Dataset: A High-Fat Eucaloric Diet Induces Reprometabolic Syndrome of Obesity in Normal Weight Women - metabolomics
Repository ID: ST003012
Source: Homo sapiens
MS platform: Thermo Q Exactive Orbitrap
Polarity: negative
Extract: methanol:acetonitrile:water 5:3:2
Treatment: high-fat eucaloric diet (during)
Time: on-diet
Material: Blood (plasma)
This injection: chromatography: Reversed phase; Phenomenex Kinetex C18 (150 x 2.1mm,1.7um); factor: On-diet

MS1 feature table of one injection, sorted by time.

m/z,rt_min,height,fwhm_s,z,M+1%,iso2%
224.056,0.61,3.1e5,1,-,-,-
283.994,0.61,2.3e5,9,-,-,-
194.905,0.61,1.9e5,2,-,-,-
162.893,0.61,1.8e5,50,-,-,-
95.979,0.61,1.7e5,3,-,-,-
383.967,0.61,1.6e5,4,-,-,-
323.963,0.61,1.3e5,2,-,-,-
159.893,0.61,1.2e5,52,-,-,-
331.995,0.61,1.1e5,9,-,-,-
100.984,0.61,1.0e5,1,-,-,-
244.998,0.61,9.9e4,2,-,-,-
164.895,0.61,8.0e4,6,-,-,-
161.893,0.61,7.7e4,50,-,-,-
158.892,0.61,6.9e4,51,-,-,-
630.992,0.61,6.7e4,2,-,-,-
84.950,0.61,6.3e4,2,-,-,-
276.987,0.61,4.4e4,3,-,-,-
154.946,0.61,4.3e4,1,-,-,-
462.070,0.61,3.9e4,2,-,-,-
227.997,0.62,1.7e5,1,-,-,-
156.066,0.62,5.8e4,2,-,-,-
230.992,0.62,4.9e4,2,-,-,-
158.081,0.62,4.6e4,2,-,-,-
240.871,0.62,3.0e4,2,-,-,-
121.028,0.62,3.6e5,4,-,-,-
181.965,0.62,8.8e4,1,-,-,-
391.032,0.62,4.9e4,2,-,-,-
122.023,0.62,2.6e4,3,-,-,-
203.020,0.63,3.1e5,2,-,-,-
167.043,0.63,2.7e5,3,-,-,-
114.018,0.63,2.5e5,7,-,-,-
188.002,0.63,1.7e5,1,-,-,-
233.012,0.63,1.6e5,1,-,-,-
243.039,0.63,1.4e5,2,-,-,-
411.004,0.63,1.4e5,2,-,-,-
292.059,0.63,1.0e5,1,-,-,-
205.017,0.63,8.4e4,2,-,-,-
418.043,0.63,7.5e4,2,-,-,-
274.141,0.63,7.1e4,3,-,-,-
265.021,0.63,6.4e4,2,-,-,-
214.048,0.63,4.4e4,2,-,-,-
304.071,0.64,4.1e5,2,-,-,-
130.050,0.64,3.7e5,2,-,-,-
313.113,0.64,3.1e5,2,-,-,-
167.082,0.64,1.6e5,2,-,-,-
213.049,0.64,1.3e5,3,-,-,-
99.007,0.64,1.1e5,2,-,-,-
249.021,0.64,6.2e4,2,-,-,-
125.006,0.64,5.7e4,1,-,-,-
302.148,0.64,5.0e4,1,-,-,-
152.001,0.64,4.2e4,2,-,-,-
430.064,0.64,3.6e4,2,-,-,-
168.066,0.64,3.3e4,2,-,-,-
509.094,0.64,3.0e4,4,-,-,-
256.092,0.64,2.7e4,1,-,-,-
269.088,0.64,3.9e5,2,-,-,-
159.029,0.64,3.6e5,2,-,-,-
175.024,0.64,3.6e5,2,-,-,-
117.018,0.64,3.0e5,2,-,-,-
213.017,0.64,2.9e5,2,-,-,-
204.981,0.64,2.8e5,2,-,-,-
323.110,0.64,2.6e5,2,-,-,-
125.023,0.64,2.6e5,2,-,-,-
95.012,0.64,2.4e5,2,-,-,-
193.035,0.64,2.2e5,2,-,-,-
357.104,0.64,1.7e5,2,-,-,-
247.023,0.64,1.7e5,2,-,-,-
237.061,0.64,1.6e5,2,-,-,-
310.115,0.64,1.5e5,2,-,-,-
141.018,0.64,1.5e5,2,-,-,-
299.098,0.64,1.4e5,2,-,-,-
241.999,0.64,1.4e5,7,-,-,-
72.016,0.64,1.2e5,2,-,-,-
120.011,0.64,1.2e5,3,-,-,-
381.102,0.64,1.0e5,2,-,-,-
222.062,0.64,1.0e5,2,-,-,-
347.108,0.64,9.9e4,2,-,-,-
271.068,0.64,9.3e4,2,-,-,-
164.038,0.64,8.4e4,2,-,-,-
254.044,0.64,8.4e4,2,-,-,-
300.076,0.64,8.3e4,2,-,-,-
461.085,0.64,8.3e4,2,-,-,-
159.077,0.64,7.9e4,2,-,-,-
226.057,0.64,7.1e4,2,-,-,-
218.067,0.64,7.1e4,2,-,-,-
107.034,0.64,7.0e4,2,-,-,-
99.044,0.64,6.8e4,2,-,-,-
395.096,0.64,6.3e4,2,-,-,-
353.561,0.64,6.2e4,1,-,-,-
261.979,0.64,6.1e4,3,-,-,-
296.992,0.64,5.9e4,2,-,-,-
287.086,0.64,5.3e4,2,-,-,-
180.033,0.64,4.9e4,2,-,-,-
242.052,0.64,4.9e4,2,-,-,-
287.994,0.64,4.7e4,7,-,-,-
186.038,0.64,4.5e4,2,-,-,-
144.029,0.64,4.4e4,5,-,-,-
282.084,0.64,4.2e4,2,-,-,-
193.023,0.64,4.0e4,2,-,-,-
487.179,0.64,3.8e4,2,-,-,-
170.043,0.64,3.6e4,2,-,-,-
255.072,0.64,3.4e4,2,-,-,-
171.040,0.64,2.3e4,3,-,-,-
307.115,0.65,2.5e5,2,-,-,-
358.115,0.65,1.7e5,1,-,-,-
151.060,0.65,1.4e5,2,-,-,-
144.065,0.65,1.0e5,3,-,-,-
355.136,0.65,9.5e4,2,-,-,-
217.048,0.65,7.8e4,2,-,-,-
434.107,0.65,6.4e4,2,-,-,-
282.120,0.65,6.3e4,1,-,-,-
296.099,0.65,6.1e4,2,-,-,-
321.081,0.65,5.9e4,2,-,-,-
344.075,0.65,5.6e4,2,-,-,-
353.062,0.65,5.5e4,1,-,-,-
156.027,0.65,3.6e4,3,-,-,-
377.086,0.65,3.4e4,2,-,-,-
102.055,0.65,2.4e5,2,-,-,-
157.036,0.65,2.0e5,2,-,-,-
341.109,0.65,1.3e5,2,-,-,-
201.038,0.65,9.1e4,5,-,-,-
261.060,0.65,8.2e4,2,-,-,-
97.028,0.65,6.0e4,2,-,-,-
488.035,0.65,5.4e4,5,-,-,-
132.065,0.65,5.2e4,2,-,-,-
399.095,0.65,4.7e4,2,-,-,-
401.130,0.65,3.3e4,2,-,-,-
220.119,0.66,4.1e5,2,1,18,-
206.103,0.66,2.4e5,2,-,-,-
340.161,0.66,1.3e5,1,-,-,-
366.109,0.66,1.2e5,2,-,-,-
176.092,0.66,1.2e5,2,-,-,-
306.167,0.66,1.1e5,1,-,-,-
162.076,0.66,6.3e4,2,-,-,-
109.028,0.66,4.9e4,1,-,-,-
139.000,0.66,2.7e4,4,-,-,-
142.050,0.66,1.2e5,2,-,-,-
401.053,0.66,9.4e4,1,-,-,-
196.074,0.66,8.2e4,2,-,-,-
222.098,0.66,6.3e4,2,-,-,-
199.037,0.67,2.3e5,2,-,-,-
134.027,0.67,1.2e5,2,-,-,-
280.140,0.67,1.2e5,1,-,-,-
91.054,0.67,1.1e5,2,-,-,-
151.025,0.67,8.1e4,1,-,-,-
227.104,0.67,6.4e4,2,-,-,-
310.151,0.67,3.4e5,1,-,-,-
137.023,0.67,3.3e5,1,-,-,-
197.067,0.67,2.6e5,1,-,-,-
328.108,0.67,2.5e5,1,-,-,-
202.048,0.67,2.0e5,1,-,-,-
101.059,0.67,1.9e5,13,-,-,-
403.069,0.67,1.8e5,1,-,-,-
157.086,0.67,1.8e5,2,-,-,-
245.078,0.67,1.7e5,1,-,-,-
279.039,0.67,1.7e5,1,-,-,-
159.102,0.67,1.6e5,1,-,-,-
238.025,0.67,1.6e5,1,-,-,-
467.064,0.67,1.6e5,1,-,-,-
143.070,0.67,1.4e5,2,-,-,-
198.074,0.67,1.4e5,1,-,-,-
285.003,0.67,1.3e5,9,1,21,-
135.044,0.67,1.3e5,2,-,-,-
140.009,0.67,1.2e5,2,-,-,-
187.108,0.67,1.1e5,1,-,-,-
79.956,0.67,1.1e5,2,-,-,-
184.058,0.67,1.0e5,1,-,-,-
150.039,0.67,1.0e5,1,-,-,-
334.126,0.67,9.7e4,1,-,-,-
145.086,0.67,8.9e4,2,-,-,-
262.070,0.67,7.8e4,1,-,-,-
221.066,0.67,7.7e4,1,-,-,-
212.059,0.67,7.6e4,1,-,-,-
113.047,0.67,7.1e4,1,-,-,-
142.086,0.67,6.5e4,1,-,-,-
156.063,0.67,5.9e4,1,-,-,-
169.086,0.67,5.8e4,2,-,-,-
151.039,0.67,5.4e4,1,-,-,-
199.097,0.67,4.9e4,1,-,-,-
155.070,0.67,4.3e4,3,-,-,-
187.097,0.67,4.1e4,3,-,-,-
319.008,0.67,3.9e4,4,-,-,-
133.040,0.67,3.1e4,7,-,-,-
185.042,0.67,2.9e4,3,-,-,-
255.233,0.67,2.8e4,9,-,-,-
347.014,0.67,2.7e4,6,-,-,-
100.932,0.68,3.0e5,3,-,-,-
304.000,0.68,2.1e5,8,1,14,-
171.102,0.68,1.5e5,3,-,-,-
156.022,0.68,8.0e4,4,-,-,-
161.099,0.68,5.8e4,5,-,-,-
205.052,0.68,4.3e4,3,-,-,-
237.015,0.68,3.9e4,3,-,-,-
144.915,0.68,3.3e4,5,-,-,-
176.993,0.68,2.9e4,3,-,-,-
126.055,0.68,2.7e4,8,-,-,-
283.030,0.69,7.9e4,3,-,-,-
441.059,0.69,4.2e4,4,-,-,-
212.090,0.69,3.9e4,3,-,-,-
546.040,0.69,2.6e4,4,-,-,-
